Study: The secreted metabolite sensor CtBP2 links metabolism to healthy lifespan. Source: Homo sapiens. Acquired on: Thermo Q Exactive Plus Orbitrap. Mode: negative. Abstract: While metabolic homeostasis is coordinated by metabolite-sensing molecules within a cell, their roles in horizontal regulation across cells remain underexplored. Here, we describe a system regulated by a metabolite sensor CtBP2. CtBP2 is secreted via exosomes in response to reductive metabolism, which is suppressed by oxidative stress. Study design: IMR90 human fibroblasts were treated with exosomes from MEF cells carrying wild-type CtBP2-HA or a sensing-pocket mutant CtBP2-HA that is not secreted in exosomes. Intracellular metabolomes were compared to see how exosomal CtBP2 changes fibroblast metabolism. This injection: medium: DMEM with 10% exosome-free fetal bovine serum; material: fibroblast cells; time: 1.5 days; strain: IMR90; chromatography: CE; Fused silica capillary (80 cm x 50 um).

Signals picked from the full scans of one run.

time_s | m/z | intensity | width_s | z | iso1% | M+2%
551 | 80.963 | 4.8e3 | 17 | - | - | -
551 | 108.996 | 3.9e4 | 5 | - | - | -
551 | 510.859 | 7.5e3 | 72 | - | - | -
551 | 552.952 | 4.9e3 | 4 | - | - | -
552 | 174.947 | 4.3e4 | 31 | - | - | -
554 | 76.970 | 1.9e4 | 18 | - | - | -
555 | 260.088 | 5.1e3 | 4 | - | - | -
556 | 94.981 | 5.0e4 | 20 | - | - | -
556 | 176.936 | 3.7e4 | 5 | - | - | -
556 | 216.928 | 1.0e4 | 32 | - | - | -
558 | 203.067 | 1.6e4 | 4 | 1 | 9 | -
558 | 301.044 | 6.3e3 | 4 | - | - | -
559 | 219.562 | 6.3e3 | 4 | 2 | 15 | -
559 | 176.936 | 3.7e4 | 4 | - | - | -
559 | 454.976 | 1.6e4 | 5 | - | - | -
559 | 168.529 | 6.0e3 | 5 | - | - | -
560 | 426.012 | 5.6e4 | 4 | 1 | 10 | 5
560 | 338.066 | 5.1e4 | 4 | 1 | 11 | 5
560 | 356.999 | 2.5e4 | 5 | 1 | 10 | -
560 | 436.043 | 5.9e3 | 5 | - | - | -
561 | 552.952 | 9.8e3 | 5 | - | - | -
561 | 259.022 | 1.0e5 | 5 | 1 | 6 | 2
562 | 247.093 | 1.3e4 | 4 | 1 | 13 | -
565 | 307.112 | 2.9e4 | 4 | 1 | 17 | 6
565 | 228.127 | 8.5e3 | 4 | 1 | 17 | -
565 | 229.134 | 6.5e3 | 4 | 1 | 21 | -
565 | 115.040 | 5.5e4 | 3 | 1 | 6 | 3
565 | 351.102 | 1.2e4 | 4 | 1 | 17 | -
565 | 432.856 | 1.2e4 | 72 | - | - | -
565 | 449.079 | 8.3e3 | 4 | - | - | -
566 | 181.072 | 1.0e4 | 21 | - | - | -
566 | 98.974 | 7.7e3 | 14 | - | - | -
566 | 233.078 | 6.9e3 | 4 | - | - | -
566 | 108.996 | 3.9e4 | 7 | - | - | -
567 | 76.970 | 1.8e4 | 6 | - | - | -
568 | 94.981 | 4.5e4 | 6 | - | - | -
569 | 259.022 | 7.3e4 | 4 | 1 | 7 | 2
569 | 356.999 | 1.3e4 | 4 | - | - | -
569 | 454.976 | 1.1e4 | 4 | 1 | 8 | -
569 | 254.913 | 8.1e3 | 73 | - | - | -
